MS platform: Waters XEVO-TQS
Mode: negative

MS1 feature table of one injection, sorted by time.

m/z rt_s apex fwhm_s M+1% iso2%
94.424 473 1.3e6 24 - -
256.526 475 4.5e6 11 - -
216.578 475 3.7e6 29 - -
257.039 475 2.5e6 11 - -
252.749 475 2.1e6 21 - -
164.658 475 2.0e6 21 - -
200.573 475 1.5e6 21 - -
478.147 475 1.0e6 18 - -
118.753 475 9.7e5 24 - -
174.901 478 1.1e7 21 - -
174.709 478 1.1e7 21 - -
175.093 478 1.0e7 11 - -
174.965 478 9.1e6 24 - -
174.517 478 8.9e6 24 - -
174.581 478 8.3e6 18 - -
99.098 478 6.2e6 18 - -
99.034 478 4.8e6 18 - -
175.285 478 3.9e6 24 - -
174.325 478 3.3e6 21 - -
216.514 478 2.5e6 47 - -
253.133 478 2.5e6 18 - -
253.069 478 1.8e6 16 - -
140.841 478 1.7e6 26 - -
178.550 478 1.5e6 26 - -
141.161 478 1.4e6 21 - -
255.950 478 1.2e6 26 - -
118.625 478 9.9e5 21 - -
95.320 481 2.5e6 18 - -
315.103 481 2.4e6 16 - -
165.362 481 2.0e6 26 - -
173.044 481 1.9e6 21 - -
172.660 481 1.9e6 21 - -
61.963 481 1.6e6 18 - -
172.852 481 1.4e6 21 - -
450.622 481 1.3e6 26 - -
201.214 481 1.3e6 24 - -
231.047 483 5.2e6 13 - -
164.593 483 2.8e6 84 - -
216.771 483 2.6e6 45 - -
172.788 483 2.2e6 24 - -
172.020 483 1.7e6 21 - -
120.994 483 1.5e6 29 - -
194.876 486 1.1e7 16 - -
195.068 486 1.1e7 16 - -
195.196 486 1.0e7 16 - -
174.837 486 9.4e6 24 - -
194.491 486 9.0e6 16 - -
254.926 486 8.1e6 21 - -
174.645 486 7.9e6 29 - -
195.260 486 7.4e6 16 - -
194.427 486 6.6e6 16 - -
278.741 486 6.2e6 13 - -
278.869 486 6.0e6 13 - -
216.963 486 6.0e6 18 - -
190.330 486 5.8e6 11 - -
254.542 486 5.8e6 16 - -
158.703 486 5.7e6 11 - -
254.478 486 5.7e6 16 - -
194.363 486 5.4e6 16 - -
314.847 486 4.7e6 11 - -
174.389 486 4.6e6 18 - -
314.910 486 3.8e6 11 - -
314.718 486 3.7e6 21 - -
315.039 486 3.3e6 21 - -
314.590 486 3.1e6 13 - -
195.324 486 3.0e6 37 - -
314.526 486 2.3e6 21 - -
233.096 486 2.3e6 32 - -
314.975 486 2.0e6 13 - -
314.782 486 1.9e6 34 - -
256.142 486 1.3e6 32 - -
61.643 486 1.1e6 42 - -
114.528 489 1.2e7 13 - -
115.296 489 1.1e7 13 - -
254.990 489 7.4e6 18 - -
255.118 489 6.7e6 13 - -
255.054 489 6.5e6 16 - -
192.059 489 6.4e6 18 - -
254.862 489 6.3e6 16 - -
254.670 489 6.2e6 13 - -
254.734 489 6.1e6 16 - -
254.606 489 6.1e6 11 - -
255.246 489 5.7e6 34 - -
254.798 489 5.5e6 18 - -
174.261 489 4.6e6 16 - -
254.414 489 3.3e6 21 - -
238.857 489 3.1e6 16 - -
70.927 489 3.1e6 13 - -
238.793 489 3.1e6 16 - -
254.350 489 3.0e6 21 - -
238.921 489 2.9e6 18 - -
217.347 489 2.7e6 18 - -
239.049 489 1.8e6 29 - -
314.398 491 2.9e6 18 - -
357.737 491 2.0e6 18 - -
234.952 491 1.4e6 11 - -
211.201 494 4.7e6 13 - -
211.073 494 4.1e6 32 - -
211.137 494 3.9e6 26 - -
211.009 494 3.9e6 24 - -
211.457 494 1.9e6 29 - -
450.494 494 1.7e6 21 - -
189.882 497 9.8e6 40 - -
117.217 497 7.2e6 13 - -
117.089 497 7.0e6 13 - -
116.769 497 6.6e6 11 - -
116.833 497 5.5e6 13 - -
116.640 497 3.6e6 11 - -
210.945 497 3.5e6 32 - -
466.497 497 2.5e6 18 - -
178.614 497 2.2e6 34 - -
117.345 497 1.9e6 16 - -
140.649 497 1.3e6 16 - -
117.025 499 8.7e6 13 - -
117.153 499 7.9e6 11 - -
116.897 499 6.4e6 13 - -
117.281 499 4.2e6 11 - -
217.091 499 3.7e6 34 - -
210.881 499 3.5e6 18 - -
116.448 499 2.0e6 21 - -
232.583 499 2.0e6 26 - -
179.318 499 2.0e6 50 - -
201.022 499 1.4e6 18 - -
449.981 499 1.1e6 13 - -
153.134 502 1.0e7 16 - -
199.037 502 8.0e6 16 - -
198.973 502 6.9e6 16 - -
198.781 502 5.8e6 18 - -
198.717 502 5.6e6 11 - -
198.845 502 5.2e6 13 - -
198.909 502 4.9e6 16 - -
197.692 502 4.5e6 13 - -
198.653 502 4.3e6 13 - -
199.165 502 4.0e6 26 - -
197.821 502 3.7e6 13 - -
210.625 502 3.6e6 21 - -
210.817 502 3.3e6 24 - -
210.753 502 3.1e6 32 - -
199.101 502 3.1e6 26 - -
210.561 502 2.7e6 34 - -
119.265 502 1.5e6 18 - -
210.433 502 1.1e6 13 - -
189.946 504 1.0e7 37 - -
210.689 504 3.7e6 21 - -
211.329 504 3.3e6 32 - -
211.265 504 3.2e6 21 - -
467.009 504 3.0e6 16 - -
141.097 504 2.3e6 79 - -
466.945 504 2.1e6 16 - -
217.155 504 1.6e6 34 - -
190.010 507 9.8e6 24 - -
189.818 507 9.0e6 24 - -
190.138 507 8.7e6 34 - -
189.690 507 8.7e6 16 - -
189.754 507 8.6e6 16 - -
190.202 507 8.6e6 50 - -
190.074 507 8.5e6 16 - -
190.394 507 8.0e6 13 - -
190.266 507 7.9e6 13 - -
189.626 507 7.2e6 37 - -
219.075 507 5.9e6 11 - -
218.883 507 5.6e6 13 - -
189.562 507 5.4e6 40 - -
219.011 507 4.7e6 18 - -
218.819 507 4.0e6 24 - -
189.498 507 4.0e6 55 - -
219.267 507 3.7e6 11 - -
189.434 507 3.6e6 45 - -
466.689 507 2.8e6 26 - -
171.764 507 2.8e6 13 - -
191.931 507 2.8e6 13 - -
294.809 507 2.7e6 16 - -
191.675 507 2.6e6 18 - -
295.129 507 2.5e6 29 - -
118.625 507 2.4e6 24 - -
218.563 507 2.2e6 21 - -
296.986 507 2.2e6 24 - -
191.610 507 1.9e6 34 - -
297.050 507 1.5e6 11 - -
200.958 507 1.4e6 24 - -
141.289 507 1.3e6 24 - -
191.354 510 8.4e6 34 - -
191.418 510 7.0e6 11 - -
237.193 510 4.9e6 13 - -
164.978 510 4.1e6 53 - -
191.482 510 3.9e6 29 - -
294.745 510 3.7e6 11 - -
294.681 510 3.4e6 21 - -
294.937 510 3.2e6 11 - -
295.001 510 3.2e6 8 - -
165.234 510 3.1e6 34 - -
294.873 510 3.1e6 11 - -
192.123 510 3.1e6 21 - -
191.995 510 2.9e6 24 - -
120.994 510 2.8e6 16 - -
294.489 510 2.6e6 29 - -
110.814 510 2.4e6 34 - -
111.006 510 2.4e6 11 - -
296.922 510 2.2e6 11 - -
121.250 510 2.0e6 42 - -
140.841 510 1.7e6 24 - -
234.696 510 1.7e6 42 - -
296.794 510 1.2e6 11 - -
449.789 510 1.1e6 24 - -
164.658 512 4.0e6 11 - -
111.070 512 3.4e6 26 - -
110.750 512 3.3e6 32 - -
111.198 512 2.9e6 24 - -
110.942 512 2.9e6 18 - -
210.497 512 2.1e6 47 - -
140.969 512 2.0e6 53 - -
120.930 512 2.0e6 50 - -
295.193 512 1.8e6 24 - -
120.802 512 1.7e6 119 - -
164.401 512 1.4e6 16 - -
141.161 512 1.2e6 55 - -
234.632 512 1.1e6 24 - -
337.060 512 9.6e5 24 - -
115.168 515 7.3e6 11 - -
148.652 515 6.5e6 11 - -
115.104 515 6.3e6 13 - -
115.040 515 6.2e6 11 - -
266.897 515 6.1e6 13 - -
115.232 515 5.7e6 16 - -
148.716 515 5.6e6 13 - -
148.844 515 5.5e6 16 - -
148.524 515 5.4e6 8 - -
149.036 515 5.1e6 16 - -
148.780 515 5.0e6 16 - -
148.972 515 5.0e6 16 - -
148.588 515 4.7e6 11 - -
149.228 515 4.2e6 11 - -
115.296 515 4.1e6 16 - -
114.592 515 3.7e6 18 - -
148.460 515 3.3e6 11 - -
114.528 515 2.3e6 21 - -
450.045 515 1.3e6 21 - -
148.908 518 6.1e6 13 - -
149.100 518 6.0e6 13 - -
149.164 518 5.6e6 13 - -
114.656 518 4.3e6 16 - -
149.292 518 2.8e6 13 - -
233.031 520 3.9e6 13 - -
232.967 520 3.6e6 18 - -
232.839 520 3.2e6 18 - -
232.903 520 2.9e6 61 - -
191.803 520 2.6e6 37 - -
233.224 520 2.4e6 29 - -
232.775 520 2.1e6 61 - -
232.583 520 1.9e6 61 - -
233.352 520 1.7e6 18 - -
253.197 520 1.4e6 58 - -
200.829 520 1.2e6 45 - -
164.722 523 3.9e6 40 - -
165.362 523 2.9e6 26 - -
280.725 523 1.8e6 16 - -
120.866 523 1.8e6 45 - -
120.738 523 1.8e6 47 - -
174.517 523 1.5e6 29 - -
164.529 526 2.4e6 66 - -
294.425 526 2.2e6 47 - -
292.889 526 1.7e6 45 - -
127.909 526 1.1e6 32 - -
237.065 528 3.7e6 21 - -
164.786 531 4.0e6 45 - -
165.298 531 2.7e6 50 - -
110.878 531 2.3e6 42 - -
121.122 531 1.9e6 26 - -
121.186 531 1.6e6 47 - -
165.106 533 4.4e6 45 - -
121.058 533 2.0e6 50 - -
184.824 533 1.5e6 32 - -
121.314 533 1.5e6 26 - -
449.917 533 1.5e6 40 - -
450.173 533 1.3e6 34 - -
136.936 533 1.1e6 32 - -
308.701 536 2.0e6 13 - -
128.229 536 8.8e5 16 - -
164.914 539 3.4e6 55 - -
120.674 539 1.9e6 18 - -
116.640 539 1.8e6 63 - -
293.081 539 1.4e6 71 - -
197.308 539 1.2e6 24 - -
201.150 539 9.3e5 13 - -
234.760 539 8.9e5 26 - -
164.850 541 4.0e6 66 - -
165.170 541 3.6e6 58 - -
165.042 541 3.5e6 63 - -
127.781 541 1.7e6 16 - -
173.300 541 1.6e6 32 - -
253.133 541 1.5e6 29 - -
292.633 541 1.3e6 37 - -
173.236 544 3.1e6 37 - -
164.465 544 2.1e6 29 - -
292.825 544 1.9e6 55 - -
155.246 544 1.7e6 34 - -
209.024 544 1.5e6 32 - -
309.213 544 1.4e6 18 - -
198.845 544 1.4e6 16 - -
216.707 544 1.4e6 21 - -
232.455 544 1.1e6 26 - -
293.017 547 3.4e6 21 - -
293.145 547 2.1e6 29 - -
140.585 547 1.8e6 82 - -
136.808 547 1.6e6 37 - -
196.540 547 1.3e6 40 - -
292.697 547 1.1e6 32 - -
208.832 549 2.7e6 24 - -
208.704 549 1.9e6 34 - -
256.206 549 1.5e6 24 - -
286.743 549 1.2e6 13 - -
250.829 549 1.1e6 18 - -
254.542 549 9.0e5 29 - -
172.660 552 3.2e6 21 - -
232.711 552 3.1e6 18 - -
154.670 552 2.1e6 61 - -
208.640 552 1.8e6 42 - -
208.512 552 1.8e6 11 - -
208.768 552 1.8e6 37 - -
117.281 552 9.0e5 24 - -
197.116 555 1.8e6 63 - -
76.561 555 1.3e6 40 - -
286.679 555 9.1e5 21 - -
293.273 555 8.1e5 21 - -
195.196 557 1.9e6 40 - -
154.414 557 1.4e6 21 - -
172.852 560 4.6e6 55 - -
194.812 560 3.5e6 18 - -
194.363 560 1.7e6 42 - -
232.519 560 1.5e6 40 - -
216.835 560 1.4e6 21 - -
208.960 562 2.6e6 18 - -
154.862 562 2.5e6 37 - -
154.542 562 2.1e6 50 - -
232.839 562 2.1e6 34 - -
208.896 562 2.1e6 34 - -
172.404 562 2.0e6 21 - -
209.088 562 1.5e6 42 - -
286.935 562 1.2e6 18 - -
633.180 562 1.1e6 26 - -
283.670 562 8.4e5 16 - -
173.108 565 3.9e6 40 - -
172.788 565 3.3e6 82 - -
154.798 565 3.0e6 32 - -
195.260 565 1.7e6 13 - -
292.953 565 1.6e6 18 - -
632.220 565 1.1e6 16 - -
94.744 568 7.3e6 82 - -
197.244 568 2.3e6 21 - -
154.606 568 2.0e6 29 - -
194.555 568 1.8e6 58 - -
293.209 568 1.6e6 11 - -
137.128 568 1.5e6 34 - -
498.759 568 9.9e5 21 - -
135.783 568 9.4e5 18 - -
172.980 570 4.0e6 87 - -
119.201 570 3.6e6 21 - -
172.724 570 3.4e6 69 - -
173.364 570 1.7e6 32 - -
140.777 570 1.1e6 16 - -
256.462 570 1.1e6 16 - -
281.109 570 7.3e5 21 - -
197.180 573 1.7e6 66 - -
155.182 573 1.7e6 47 - -
233.160 573 1.1e6 16 - -
180.343 573 1.1e6 29 - -
309.021 573 1.0e6 32 - -
137.192 573 9.0e5 26 - -
310.941 578 1.4e6 21 - -
267.154 578 1.1e6 37 - -
136.040 578 1.1e6 32 - -
141.161 578 1.1e6 16 - -
119.329 581 1.9e6 34 - -
141.225 581 1.8e6 47 - -
338.789 581 1.2e6 21 - -
632.540 581 1.1e6 47 - -
154.990 583 1.9e6 24 - -
118.497 583 1.7e6 63 - -
154.478 583 1.5e6 50 - -
399.027 583 1.3e6 34 - -
269.010 583 1.2e6 32 - -
59.722 583 9.2e5 32 - -
136.872 586 9.1e5 24 - -
252.941 589 1.7e6 29 - -
293.145 589 1.6e6 32 - -
266.577 589 7.2e5 21 - -
173.300 591 1.8e6 26 - -
264.529 591 1.5e6 40 - -
283.734 591 1.2e6 13 - -
253.261 591 1.1e6 18 - -
632.028 591 8.1e5 13 - -
253.133 594 1.8e6 37 - -
325.025 594 1.6e6 63 - -
311.133 594 1.2e6 18 - -
452.286 594 1.1e6 29 - -
252.685 594 7.4e5 11 - -
253.326 597 9.4e5 24 - -
324.577 599 1.7e6 11 - -
141.289 599 1.6e6 95 - -
227.078 599 1.2e6 42 - -
